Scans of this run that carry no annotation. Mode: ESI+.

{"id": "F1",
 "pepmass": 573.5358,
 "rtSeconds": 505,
 "mzs": [123.119, 177.089, 207.099, 208.102, 249.019, 329.189, 465.346, 486.159, 500.446, 502.457, 537.966, 541.409, 571.404, 573.536],
 "intensities": [14, 32, 19, 14, 8, 8, 10, 8, 47, 16, 8, 10, 23, 100]}

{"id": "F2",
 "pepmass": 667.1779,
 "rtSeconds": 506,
 "mzs": [221.086, 225.044, 239.095, 266.999, 281.052, 341.017, 342.017, 355.070, 356.069, 359.027, 360.031, 429.089, 430.089, 431.086],
 "intensities": [15, 15, 14, 11, 12, 36, 11, 38, 15, 41, 13, 100, 33, 24]}

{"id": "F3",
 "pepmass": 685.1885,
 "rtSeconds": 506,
 "mzs": [223.064, 266.998, 285.010, 299.062, 341.017, 355.069, 356.071, 359.026, 371.101, 372.100, 429.089, 430.092, 445.120, 446.118],
 "intensities": [63, 25, 34, 30, 32, 80, 26, 37, 100, 35, 81, 38, 57, 33]}

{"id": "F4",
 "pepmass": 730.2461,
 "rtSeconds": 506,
 "mzs": [115.075, 177.115, 208.072, 281.053, 282.049, 360.026, 371.104, 372.095, 382.080, 429.093, 430.082, 445.131, 447.125, 730.247],
 "intensities": [9, 8, 9, 13, 8, 11, 20, 11, 8, 9, 14, 17, 8, 100]}

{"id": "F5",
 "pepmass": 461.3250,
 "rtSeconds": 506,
 "mzs": [207.030, 223.063, 225.040, 245.076, 281.051, 297.080, 298.076, 299.060, 319.256, 355.068, 371.095, 372.099, 459.373, 461.324],
 "intensities": [6, 19, 10, 6, 12, 21, 7, 17, 6, 8, 5, 9, 9, 100]}

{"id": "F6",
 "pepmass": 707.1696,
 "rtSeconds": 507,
 "mzs": [223.066, 266.997, 268.994, 301.057, 355.069, 356.070, 357.069, 361.029, 371.106, 372.104, 373.100, 446.120, 447.120, 707.168],
 "intensities": [3, 2, 3, 3, 3, 3, 4, 2, 5, 3, 7, 3, 4, 100]}

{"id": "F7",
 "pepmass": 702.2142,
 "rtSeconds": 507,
 "mzs": [223.061, 266.999, 281.051, 285.008, 299.062, 355.071, 356.071, 359.028, 371.100, 372.102, 373.100, 429.089, 445.121, 446.116],
 "intensities": [32, 20, 32, 18, 29, 70, 31, 19, 100, 36, 19, 24, 34, 17]}

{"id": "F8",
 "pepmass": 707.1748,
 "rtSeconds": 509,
 "mzs": [154.081, 163.116, 223.076, 296.304, 300.064, 341.258, 355.068, 357.066, 371.104, 373.097, 449.252, 551.376, 563.505, 707.164],
 "intensities": [9, 11, 15, 10, 13, 10, 11, 12, 11, 22, 12, 11, 10, 100]}

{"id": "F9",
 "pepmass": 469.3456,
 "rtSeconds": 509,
 "mzs": [189.031, 227.083, 245.095, 246.093, 247.097, 281.084, 283.146, 301.156, 302.157, 303.165, 466.342, 466.447, 467.383, 469.343],
 "intensities": [6, 4, 34, 3, 4, 5, 5, 100, 15, 4, 3, 4, 7, 86]}

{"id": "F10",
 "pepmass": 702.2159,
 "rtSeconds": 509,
 "mzs": [223.065, 267.001, 298.141, 299.066, 355.072, 357.074, 359.025, 371.102, 372.093, 429.072, 430.088, 445.119, 519.142, 536.326],
 "intensities": [36, 53, 28, 47, 47, 29, 35, 100, 40, 29, 25, 36, 29, 25]}

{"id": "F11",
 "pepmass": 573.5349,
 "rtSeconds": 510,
 "mzs": [95.091, 101.064, 123.116, 177.053, 207.173, 283.148, 436.418, 440.935, 461.250, 500.452, 502.466, 553.660, 557.415, 573.538],
 "intensities": [9, 9, 20, 7, 6, 7, 10, 7, 12, 26, 14, 7, 7, 100]}

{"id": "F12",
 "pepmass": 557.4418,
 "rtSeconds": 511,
 "mzs": [121.135, 140.031, 163.075, 169.045, 196.976, 197.075, 250.197, 283.144, 449.354, 486.432, 495.316, 525.447, 555.450, 557.446],
 "intensities": [29, 26, 100, 24, 27, 25, 25, 24, 86, 32, 31, 36, 28, 68]}

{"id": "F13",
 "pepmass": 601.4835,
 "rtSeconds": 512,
 "mzs": [164.985, 179.001, 194.998, 210.990, 213.003, 214.982, 229.000, 230.004, 247.013, 249.082, 267.085, 281.109, 435.287, 601.486],
 "intensities": [16, 25, 7, 8, 11, 7, 9, 5, 5, 5, 9, 13, 5, 100]}

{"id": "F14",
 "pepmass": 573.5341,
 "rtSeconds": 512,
 "mzs": [111.119, 120.996, 401.225, 435.405, 498.441, 500.442, 501.456, 502.463, 513.355, 513.455, 514.359, 543.833, 571.151, 573.534],
 "intensities": [7, 6, 9, 6, 7, 13, 7, 11, 11, 6, 14, 7, 7, 100]}

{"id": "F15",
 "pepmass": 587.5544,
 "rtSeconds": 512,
 "mzs": [120.996, 123.117, 163.072, 193.084, 207.110, 309.076, 402.978, 448.366, 448.421, 514.457, 516.476, 517.469, 553.436, 587.549],
 "intensities": [4, 13, 6, 4, 4, 4, 4, 4, 8, 21, 4, 5, 4, 100]}

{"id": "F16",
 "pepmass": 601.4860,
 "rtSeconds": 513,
 "mzs": [164.985, 165.985, 178.998, 197.014, 214.989, 228.999, 230.993, 249.084, 263.093, 267.089, 281.108, 528.465, 599.551, 601.481],
 "intensities": [16, 10, 33, 14, 9, 8, 7, 11, 10, 9, 9, 7, 22, 100]}

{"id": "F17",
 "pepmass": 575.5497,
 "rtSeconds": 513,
 "mzs": [101.055, 122.002, 123.119, 194.113, 436.438, 500.448, 501.455, 502.470, 503.467, 519.439, 535.381, 573.454, 573.535, 575.549],
 "intensities": [7, 8, 13, 8, 7, 19, 10, 18, 13, 9, 11, 7, 83, 100]}

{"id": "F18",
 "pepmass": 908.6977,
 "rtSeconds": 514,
 "mzs": [164.983, 179.001, 214.993, 307.211, 433.295, 434.297, 435.300, 475.401, 578.398, 601.482, 602.484, 603.507, 745.574, 746.586],
 "intensities": [16, 24, 14, 25, 100, 42, 28, 28, 17, 97, 71, 29, 24, 23]}

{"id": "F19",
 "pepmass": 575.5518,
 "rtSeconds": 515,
 "mzs": [79.054, 123.114, 179.039, 182.116, 213.162, 337.285, 389.191, 419.234, 436.406, 500.445, 502.461, 503.463, 573.533, 575.546],
 "intensities": [7, 27, 6, 7, 6, 5, 6, 7, 8, 13, 15, 9, 45, 100]}

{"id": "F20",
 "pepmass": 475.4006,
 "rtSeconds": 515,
 "mzs": [111.082, 121.014, 134.095, 139.145, 154.999, 171.013, 223.120, 239.110, 243.125, 392.305, 434.290, 459.435, 473.398, 475.406],
 "intensities": [26, 67, 25, 25, 30, 56, 27, 42, 26, 30, 29, 29, 76, 100]}

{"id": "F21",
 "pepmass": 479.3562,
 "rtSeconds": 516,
 "mzs": [181.124, 183.079, 206.110, 207.125, 221.137, 222.137, 239.145, 241.217, 257.169, 293.160, 375.287, 477.349, 477.426, 479.355],
 "intensities": [3, 3, 6, 5, 16, 7, 29, 3, 3, 3, 3, 4, 8, 100]}

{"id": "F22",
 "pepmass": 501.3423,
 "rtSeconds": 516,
 "mzs": [95.087, 104.999, 106.008, 113.128, 245.165, 263.193, 265.107, 341.319, 345.210, 389.221, 402.072, 475.407, 476.402, 499.409],
 "intensities": [34, 58, 33, 40, 55, 42, 34, 39, 45, 31, 37, 100, 52, 42]}

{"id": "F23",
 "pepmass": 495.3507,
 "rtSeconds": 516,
 "mzs": [83.091, 121.013, 149.129, 237.128, 237.169, 309.150, 310.156, 327.267, 343.285, 373.291, 457.447, 475.398, 493.441, 495.345],
 "intensities": [18, 18, 23, 100, 25, 42, 52, 22, 18, 19, 21, 67, 29, 69]}

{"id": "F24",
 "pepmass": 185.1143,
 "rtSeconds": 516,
 "mzs": [184.110, 185.084, 185.117],
 "intensities": [18, 5, 100]}

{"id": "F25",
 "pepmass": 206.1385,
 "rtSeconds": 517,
 "mzs": [128.127, 136.054, 158.115, 161.069, 164.091, 165.105, 170.118, 188.115],
 "intensities": [54, 81, 100, 73, 79, 80, 86, 51]}

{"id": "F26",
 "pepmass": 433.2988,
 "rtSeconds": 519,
 "mzs": [149.195, 164.983, 165.984, 179.001, 179.998, 180.981, 194.999, 210.990, 213.017, 215.988, 265.075, 267.093, 415.151, 433.297],
 "intensities": [5, 18, 6, 38, 9, 16, 13, 7, 8, 9, 6, 6, 6, 100]}

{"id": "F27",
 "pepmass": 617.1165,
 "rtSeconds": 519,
 "mzs": [101.072, 223.061, 281.049, 299.062, 299.073, 301.065, 355.072, 357.067, 372.096, 374.086, 545.295, 557.388, 615.610, 617.118],
 "intensities": [4, 5, 4, 4, 5, 10, 5, 9, 4, 6, 4, 4, 4, 100]}

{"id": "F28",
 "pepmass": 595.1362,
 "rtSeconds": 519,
 "mzs": [207.032, 223.063, 225.040, 267.001, 281.051, 282.055, 285.010, 297.084, 298.081, 299.065, 300.060, 355.071, 356.068, 357.069],
 "intensities": [25, 48, 24, 22, 36, 13, 20, 68, 17, 100, 24, 81, 18, 16]}

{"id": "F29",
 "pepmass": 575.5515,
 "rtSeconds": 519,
 "mzs": [123.117, 251.044, 307.107, 363.168, 436.408, 459.259, 475.293, 502.467, 503.462, 516.309, 517.339, 573.529, 573.574, 575.550],
 "intensities": [18, 13, 7, 14, 5, 7, 15, 16, 5, 5, 7, 11, 4, 100]}

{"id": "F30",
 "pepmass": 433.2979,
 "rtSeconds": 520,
 "mzs": [127.146, 147.119, 164.984, 178.998, 194.996, 197.013, 247.020, 282.290, 373.377, 417.374, 431.178, 431.355, 431.388, 433.299],
 "intensities": [7, 8, 11, 14, 14, 10, 8, 9, 7, 8, 14, 10, 14, 100]}

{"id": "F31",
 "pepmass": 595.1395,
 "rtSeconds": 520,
 "mzs": [207.027, 223.061, 281.053, 283.035, 285.007, 297.085, 299.061, 301.063, 310.311, 355.070, 356.071, 371.103, 593.426, 593.602],
 "intensities": [30, 45, 48, 30, 38, 38, 82, 32, 31, 100, 35, 30, 29, 30]}

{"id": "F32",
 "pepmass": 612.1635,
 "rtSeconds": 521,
 "mzs": [223.073, 278.968, 281.043, 282.048, 297.081, 298.074, 299.060, 301.101, 355.067, 356.070, 357.065, 371.095, 372.130, 595.141],
 "intensities": [48, 24, 28, 45, 98, 27, 73, 25, 100, 25, 34, 64, 23, 34]}

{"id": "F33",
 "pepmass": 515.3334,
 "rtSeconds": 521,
 "mzs": [124.121, 151.145, 207.214, 217.159, 251.050, 307.110, 308.100, 341.313, 363.172, 473.325, 475.296, 497.395, 499.433, 515.335],
 "intensities": [7, 6, 10, 6, 11, 6, 5, 13, 26, 8, 14, 9, 8, 100]}

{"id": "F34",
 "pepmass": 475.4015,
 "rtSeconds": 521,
 "mzs": [87.054, 102.981, 113.061, 121.011, 153.001, 156.035, 171.018, 195.002, 239.202, 253.049, 265.221, 419.223, 473.376, 475.395],
 "intensities": [28, 27, 27, 61, 39, 23, 49, 23, 28, 63, 31, 24, 37, 100]}

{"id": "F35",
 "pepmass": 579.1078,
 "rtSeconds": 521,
 "mzs": [221.086, 359.032, 400.986, 419.004, 475.002, 477.007, 517.350, 563.075, 564.079, 565.071, 576.550, 577.441, 577.553, 579.107],
 "intensities": [24, 39, 38, 28, 97, 31, 24, 100, 50, 30, 42, 32, 24, 37]}

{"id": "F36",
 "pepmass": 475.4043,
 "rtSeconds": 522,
 "mzs": [85.100, 121.013, 153.164, 163.154, 195.115, 237.158, 261.260, 307.110, 364.179, 365.168, 421.228, 441.394, 473.387, 475.401],
 "intensities": [25, 31, 26, 31, 25, 25, 30, 34, 33, 41, 25, 24, 25, 100]}

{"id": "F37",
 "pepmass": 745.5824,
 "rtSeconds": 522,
 "mzs": [218.125, 224.986, 238.998, 254.961, 256.977, 309.083, 338.341, 339.092, 477.276, 501.361, 509.267, 677.489, 679.488, 745.591],
 "intensities": [25, 42, 25, 32, 27, 35, 33, 25, 31, 28, 28, 48, 30, 100]}

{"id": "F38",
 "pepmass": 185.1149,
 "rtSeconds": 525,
 "mzs": [113.060, 126.965, 127.092, 143.959, 168.108, 185.113],
 "intensities": [15, 11, 23, 34, 34, 100]}

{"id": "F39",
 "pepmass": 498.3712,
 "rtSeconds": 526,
 "mzs": [121.016, 159.020, 215.082, 216.086, 271.145, 272.149, 312.166, 383.273, 439.334, 440.338],
 "intensities": [5, 47, 100, 10, 48, 6, 4, 3, 38, 20]}

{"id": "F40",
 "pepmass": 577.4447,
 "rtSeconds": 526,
 "mzs": [101.073, 123.122, 251.044, 355.068, 363.172, 364.177, 419.238, 475.287, 476.300, 502.461, 520.356, 521.362, 575.550, 577.442],
 "intensities": [9, 7, 25, 6, 24, 8, 11, 7, 7, 8, 30, 11, 52, 100]}

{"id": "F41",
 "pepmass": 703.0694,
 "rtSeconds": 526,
 "mzs": [165.076, 209.087, 518.927, 534.968, 535.963, 536.960, 597.990, 609.988, 685.049, 686.054, 687.055, 688.076, 701.496, 701.564],
 "intensities": [23, 44, 34, 100, 49, 54, 43, 43, 99, 73, 71, 27, 24, 24]}

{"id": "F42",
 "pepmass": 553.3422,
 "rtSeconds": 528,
 "mzs": [257.206, 309.216, 355.283, 494.414, 497.278, 498.284, 499.281, 537.449, 538.308, 538.461, 539.311, 550.627, 551.376, 551.629],
 "intensities": [11, 7, 7, 6, 100, 18, 8, 12, 5, 13, 5, 22, 6, 10]}

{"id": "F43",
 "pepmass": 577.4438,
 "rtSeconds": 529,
 "mzs": [123.118, 124.121, 289.182, 307.187, 321.237, 356.061, 419.243, 421.238, 474.461, 520.357, 521.372, 575.385, 575.554, 577.443],
 "intensities": [5, 9, 6, 5, 7, 5, 5, 6, 5, 7, 7, 5, 25, 100]}

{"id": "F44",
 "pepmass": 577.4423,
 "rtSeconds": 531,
 "mzs": [95.086, 101.085, 124.126, 185.131, 321.236, 323.190, 450.700, 537.385, 557.483, 559.456, 575.348, 575.433, 575.563, 577.442],
 "intensities": [12, 17, 12, 14, 12, 14, 14, 12, 13, 17, 15, 14, 53, 100]}

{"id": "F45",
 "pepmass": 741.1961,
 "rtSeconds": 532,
 "mzs": [225.047, 267.002, 281.052, 299.061, 300.065, 341.021, 355.061, 356.064, 429.085, 430.091, 431.088, 503.108, 504.108, 738.762],
 "intensities": [24, 29, 32, 97, 41, 33, 36, 40, 32, 43, 25, 100, 56, 27]}

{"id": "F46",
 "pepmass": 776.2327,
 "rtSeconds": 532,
 "mzs": [266.999, 281.052, 285.016, 341.020, 355.073, 356.072, 371.106, 373.095, 429.083, 445.124, 446.121, 694.008, 772.669, 776.240],
 "intensities": [22, 21, 18, 41, 40, 28, 21, 32, 17, 22, 17, 29, 100, 28]}

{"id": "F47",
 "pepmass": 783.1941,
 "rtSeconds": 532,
 "mzs": [115.081, 179.004, 184.073, 197.013, 228.997, 438.291, 533.379, 555.413, 701.562, 780.224, 781.182, 781.548, 781.644, 783.183],
 "intensities": [18, 18, 30, 41, 18, 20, 36, 18, 27, 19, 100, 17, 29, 37]}

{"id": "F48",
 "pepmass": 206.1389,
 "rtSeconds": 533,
 "mzs": [109.099, 123.081, 135.968, 188.128],
 "intensities": [42, 14, 36, 100]}

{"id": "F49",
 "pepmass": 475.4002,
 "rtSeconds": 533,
 "mzs": [111.118, 121.015, 123.020, 133.067, 137.010, 171.013, 194.036, 207.093, 212.039, 240.117, 263.231, 370.208, 457.453, 473.136],
 "intensities": [45, 100, 33, 40, 32, 31, 29, 27, 33, 33, 30, 29, 29, 30]}

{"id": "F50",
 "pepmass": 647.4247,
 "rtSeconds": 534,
 "mzs": [235.135, 264.275, 341.127, 388.124, 391.010, 423.178, 515.359, 537.315, 593.374, 601.401, 644.585, 645.376, 645.483, 647.416],
 "intensities": [29, 39, 29, 30, 27, 32, 34, 29, 58, 32, 41, 46, 39, 100]}

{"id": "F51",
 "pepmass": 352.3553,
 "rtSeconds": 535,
 "mzs": [151.090, 175.148, 226.163, 292.124, 293.092, 293.251, 298.267, 311.282, 333.322, 350.351, 352.359],
 "intensities": [17, 16, 7, 5, 10, 9, 21, 14, 13, 21, 100]}

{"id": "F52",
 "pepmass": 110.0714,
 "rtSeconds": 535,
 "mzs": [109.074, 110.071],
 "intensities": [17, 100]}

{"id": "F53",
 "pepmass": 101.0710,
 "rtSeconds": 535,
 "mzs": [100.075, 101.072, 101.420],
 "intensities": [22, 100, 1]}

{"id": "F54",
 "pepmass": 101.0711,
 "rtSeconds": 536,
 "mzs": [100.074, 100.110, 100.923, 101.072],
 "intensities": [15, 9, 6, 100]}

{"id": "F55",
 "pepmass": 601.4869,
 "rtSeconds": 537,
 "mzs": [164.985, 179.001, 180.982, 181.002, 194.996, 196.961, 197.009, 210.992, 213.006, 229.003, 251.041, 279.093, 281.103, 601.487],
 "intensities": [11, 38, 9, 5, 32, 5, 7, 8, 12, 15, 5, 5, 8, 100]}

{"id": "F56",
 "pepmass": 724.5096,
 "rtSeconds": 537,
 "mzs": [381.127, 399.139, 437.184, 493.247, 511.259, 549.312, 567.327, 605.367, 623.392, 624.390, 661.439, 679.452, 680.456, 724.507],
 "intensities": [6, 7, 19, 13, 13, 15, 11, 11, 22, 7, 20, 100, 32, 72]}

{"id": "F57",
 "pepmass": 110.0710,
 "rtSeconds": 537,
 "mzs": [109.076, 110.071],
 "intensities": [14, 100]}

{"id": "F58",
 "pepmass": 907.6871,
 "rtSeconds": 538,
 "mzs": [179.001, 224.996, 307.214, 433.296, 434.294, 435.294, 475.399, 476.410, 601.484, 602.481, 603.497, 745.567, 746.578, 747.593],
 "intensities": [25, 15, 19, 59, 30, 14, 21, 15, 100, 33, 17, 23, 13, 10]}

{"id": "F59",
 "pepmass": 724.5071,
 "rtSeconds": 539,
 "mzs": [437.183, 493.249, 494.249, 495.263, 511.260, 549.314, 567.328, 605.375, 623.385, 661.438, 662.431, 679.447, 680.451, 724.508],
 "intensities": [25, 21, 17, 24, 17, 27, 26, 35, 41, 41, 14, 100, 36, 40]}

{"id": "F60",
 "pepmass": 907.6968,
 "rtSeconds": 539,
 "mzs": [179.005, 213.008, 263.088, 307.209, 308.206, 433.298, 434.298, 475.394, 601.484, 602.487, 603.484, 746.588, 747.577, 803.562],
 "intensities": [13, 16, 10, 18, 14, 59, 26, 10, 100, 33, 12, 11, 12, 11]}

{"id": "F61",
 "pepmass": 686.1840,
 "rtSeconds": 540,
 "mzs": [207.033, 223.064, 225.043, 281.054, 285.010, 297.084, 299.061, 355.070, 356.074, 359.028, 371.104, 373.086, 429.090, 686.181],
 "intensities": [36, 63, 35, 61, 23, 28, 52, 100, 41, 30, 59, 31, 25, 83]}

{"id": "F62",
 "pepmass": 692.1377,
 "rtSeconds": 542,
 "mzs": [110.074, 111.121, 163.057, 173.160, 224.066, 282.274, 343.018, 358.066, 374.091, 643.488, 672.433, 685.045, 688.687, 692.138],
 "intensities": [5, 5, 4, 5, 7, 5, 4, 4, 8, 5, 4, 4, 5, 100]}

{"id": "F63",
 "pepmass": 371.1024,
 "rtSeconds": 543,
 "mzs": [91.059, 95.092, 169.146, 250.967, 266.999, 281.051, 285.010, 286.006, 299.062, 355.069, 356.069, 357.071, 369.429, 371.100],
 "intensities": [14, 8, 8, 29, 25, 11, 62, 8, 16, 100, 36, 26, 16, 36]}

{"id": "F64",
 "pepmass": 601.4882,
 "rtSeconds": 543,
 "mzs": [164.986, 179.000, 180.978, 180.998, 194.996, 195.998, 210.993, 213.002, 214.986, 216.984, 228.999, 283.081, 599.433, 601.487],
 "intensities": [11, 25, 6, 6, 11, 5, 5, 5, 5, 5, 19, 8, 5, 100]}

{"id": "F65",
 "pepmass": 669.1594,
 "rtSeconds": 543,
 "mzs": [223.064, 225.041, 266.998, 268.004, 281.051, 297.082, 299.062, 355.068, 356.068, 357.068, 371.098, 372.100, 429.095, 430.090],
 "intensities": [45, 26, 17, 16, 53, 23, 47, 97, 31, 21, 100, 63, 46, 24]}

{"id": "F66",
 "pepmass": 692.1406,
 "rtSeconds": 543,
 "mzs": [97.102, 181.205, 225.058, 238.970, 358.072, 359.064, 372.101, 379.376, 522.937, 538.015, 631.171, 689.493, 690.396, 692.134],
 "intensities": [6, 10, 10, 7, 12, 9, 10, 6, 9, 7, 8, 8, 6, 100]}

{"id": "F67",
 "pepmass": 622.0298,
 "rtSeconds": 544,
 "mzs": [207.948, 229.919, 312.941, 351.960, 393.967, 460.245, 475.993, 477.992, 540.003, 541.005, 558.002, 563.389, 619.444, 622.029],
 "intensities": [5, 7, 5, 4, 5, 4, 8, 6, 14, 5, 4, 4, 5, 100]}

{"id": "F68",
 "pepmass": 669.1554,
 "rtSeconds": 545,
 "mzs": [121.021, 224.066, 266.999, 281.054, 299.063, 355.066, 356.072, 357.073, 367.246, 371.069, 371.098, 579.096, 639.095, 665.699],
 "intensities": [19, 23, 25, 18, 41, 100, 43, 35, 18, 18, 92, 22, 18, 24]}

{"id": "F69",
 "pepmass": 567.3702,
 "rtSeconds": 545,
 "mzs": [229.189, 259.234, 269.148, 278.147, 282.282, 290.236, 299.310, 310.309, 385.379, 399.179, 564.626, 565.568, 565.615, 567.367],
 "intensities": [12, 15, 17, 19, 83, 17, 19, 74, 11, 12, 11, 69, 18, 100]}

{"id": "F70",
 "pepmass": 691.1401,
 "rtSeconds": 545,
 "mzs": [85.098, 127.057, 143.094, 173.121, 217.193, 283.043, 323.251, 355.086, 372.102, 427.392, 433.285, 444.321, 512.335, 689.503],
 "intensities": [48, 51, 70, 71, 50, 57, 50, 52, 61, 66, 61, 55, 51, 100]}

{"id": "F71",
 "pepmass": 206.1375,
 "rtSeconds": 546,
 "mzs": [76.077, 95.060, 102.055, 124.094, 148.088, 165.080, 165.114, 170.115],
 "intensities": [58, 60, 100, 62, 77, 61, 64, 64]}

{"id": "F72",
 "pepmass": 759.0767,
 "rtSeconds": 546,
 "mzs": [135.062, 209.080, 221.096, 239.008, 339.089, 509.295, 510.294, 608.996, 609.989, 610.977, 678.487, 756.151, 757.166, 759.076],
 "intensities": [42, 26, 28, 35, 30, 25, 31, 27, 25, 23, 40, 24, 31, 100]}

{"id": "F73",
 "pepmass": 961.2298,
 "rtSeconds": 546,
 "mzs": [83.090, 175.132, 210.088, 213.010, 215.092, 239.999, 270.999, 449.288, 513.112, 677.121, 760.070, 958.189, 958.261, 959.726],
 "intensities": [100, 51, 57, 55, 65, 57, 74, 53, 58, 49, 76, 74, 60, 73]}

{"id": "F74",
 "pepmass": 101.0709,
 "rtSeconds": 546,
 "mzs": [100.078, 101.071],
 "intensities": [21, 100]}

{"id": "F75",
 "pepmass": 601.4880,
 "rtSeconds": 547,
 "mzs": [123.113, 164.986, 179.002, 179.999, 194.994, 197.009, 210.992, 230.998, 249.084, 281.103, 282.109, 531.420, 599.418, 601.486],
 "intensities": [6, 7, 21, 13, 10, 13, 6, 8, 10, 14, 7, 7, 8, 100]}

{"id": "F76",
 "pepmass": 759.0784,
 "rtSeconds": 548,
 "mzs": [135.061, 238.967, 239.003, 270.993, 281.107, 339.089, 426.206, 509.289, 510.294, 601.491, 677.483, 757.514, 757.563, 759.076],
 "intensities": [100, 30, 75, 24, 21, 28, 29, 41, 22, 28, 44, 21, 51, 87]}

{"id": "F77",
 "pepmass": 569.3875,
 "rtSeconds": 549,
 "mzs": [158.164, 249.133, 255.166, 265.254, 272.031, 272.172, 282.276, 310.319, 345.320, 566.499, 567.368, 567.411, 567.429, 569.379],
 "intensities": [12, 12, 18, 13, 14, 12, 13, 18, 13, 12, 18, 16, 18, 100]}

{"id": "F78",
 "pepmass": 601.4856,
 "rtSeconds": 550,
 "mzs": [179.000, 180.001, 194.994, 197.011, 210.989, 213.006, 228.998, 471.304, 527.357, 528.369, 531.405, 583.424, 584.448, 601.482],
 "intensities": [37, 13, 21, 12, 12, 20, 20, 29, 11, 9, 21, 19, 11, 100]}

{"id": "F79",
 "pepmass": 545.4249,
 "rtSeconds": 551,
 "mzs": [111.117, 120.999, 199.150, 239.204, 241.210, 291.213, 291.263, 293.156, 297.281, 345.204, 359.227, 363.216, 363.248, 543.462],
 "intensities": [65, 77, 51, 54, 75, 57, 49, 57, 72, 63, 49, 100, 57, 83]}

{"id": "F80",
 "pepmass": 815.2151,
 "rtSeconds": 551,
 "mzs": [221.088, 239.094, 266.999, 281.051, 282.049, 285.008, 299.062, 355.069, 356.071, 357.070, 429.089, 503.110, 504.109, 577.122],
 "intensities": [13, 15, 8, 17, 9, 7, 28, 100, 30, 19, 10, 9, 7, 7]}

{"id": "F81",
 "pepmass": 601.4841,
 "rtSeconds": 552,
 "mzs": [164.981, 179.001, 180.002, 194.994, 197.011, 198.984, 213.008, 228.999, 267.089, 415.240, 583.427, 584.428, 599.415, 601.487],
 "intensities": [13, 29, 15, 14, 19, 14, 12, 12, 12, 11, 34, 16, 10, 100]}

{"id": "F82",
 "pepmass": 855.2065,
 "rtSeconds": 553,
 "mzs": [253.021, 266.991, 281.028, 283.018, 283.044, 285.004, 344.253, 347.181, 355.066, 357.065, 371.102, 372.101, 852.264, 855.199],
 "intensities": [17, 14, 15, 17, 15, 31, 14, 17, 16, 17, 23, 20, 20, 100]}

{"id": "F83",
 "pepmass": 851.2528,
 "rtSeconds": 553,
 "mzs": [225.042, 281.051, 297.081, 299.063, 302.061, 320.912, 355.073, 371.099, 429.100, 430.092, 563.958, 583.983, 808.004, 809.986],
 "intensities": [12, 16, 12, 13, 13, 16, 55, 24, 17, 18, 24, 11, 100, 14]}

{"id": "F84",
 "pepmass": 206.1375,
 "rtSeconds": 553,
 "mzs": [158.117, 163.118, 166.099, 188.126, 189.096, 189.127, 206.136],
 "intensities": [13, 11, 15, 10, 13, 13, 100]}

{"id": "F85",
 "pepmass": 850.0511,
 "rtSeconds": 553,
 "mzs": [178.996, 223.067, 240.969, 324.327, 355.067, 371.103, 373.096, 430.090, 445.133, 675.979, 808.000, 809.019, 848.065, 850.044],
 "intensities": [11, 24, 11, 12, 42, 27, 15, 14, 14, 12, 100, 17, 11, 23]}

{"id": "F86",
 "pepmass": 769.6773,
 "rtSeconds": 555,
 "mzs": [164.984, 179.001, 180.980, 194.995, 197.010, 210.990, 212.999, 214.012, 214.986, 229.003, 230.003, 249.076, 282.106, 769.675],
 "intensities": [9, 24, 7, 13, 6, 6, 4, 3, 4, 5, 4, 4, 3, 100]}

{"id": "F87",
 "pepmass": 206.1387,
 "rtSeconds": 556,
 "mzs": [111.111, 134.070, 148.075, 148.092, 163.126, 164.076, 164.116, 170.119, 188.076, 189.089],
 "intensities": [19, 56, 88, 100, 72, 75, 98, 93, 26, 74]}

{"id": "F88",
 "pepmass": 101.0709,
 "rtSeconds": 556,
 "mzs": [100.112, 101.072, 101.115],
 "intensities": [14, 100, 9]}

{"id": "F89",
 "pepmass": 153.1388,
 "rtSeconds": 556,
 "mzs": [152.105, 153.107, 153.140],
 "intensities": [6, 15, 100]}

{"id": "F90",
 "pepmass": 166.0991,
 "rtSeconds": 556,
 "mzs": [95.063, 124.090, 125.071, 125.115, 149.077, 166.098],
 "intensities": [38, 29, 29, 23, 32, 100]}

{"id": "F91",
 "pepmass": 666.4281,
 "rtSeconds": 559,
 "mzs": [124.118, 327.078, 339.297, 350.266, 383.150, 384.145, 439.192, 495.272, 496.276, 551.336, 607.385, 608.391, 662.722, 663.451],
 "intensities": [11, 16, 10, 14, 13, 10, 10, 51, 25, 25, 100, 42, 18, 10]}

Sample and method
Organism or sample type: Homo sapiens
Mass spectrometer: maXis
Method: C18 reverse phase, ESI positive, maXis
Clinical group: severe dental caries
Material: saliva
Dentition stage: Primary
Extract: methanol-water (4:1)
Dataset: Children Saliva
Tags: Saliva Childhood Caries Health
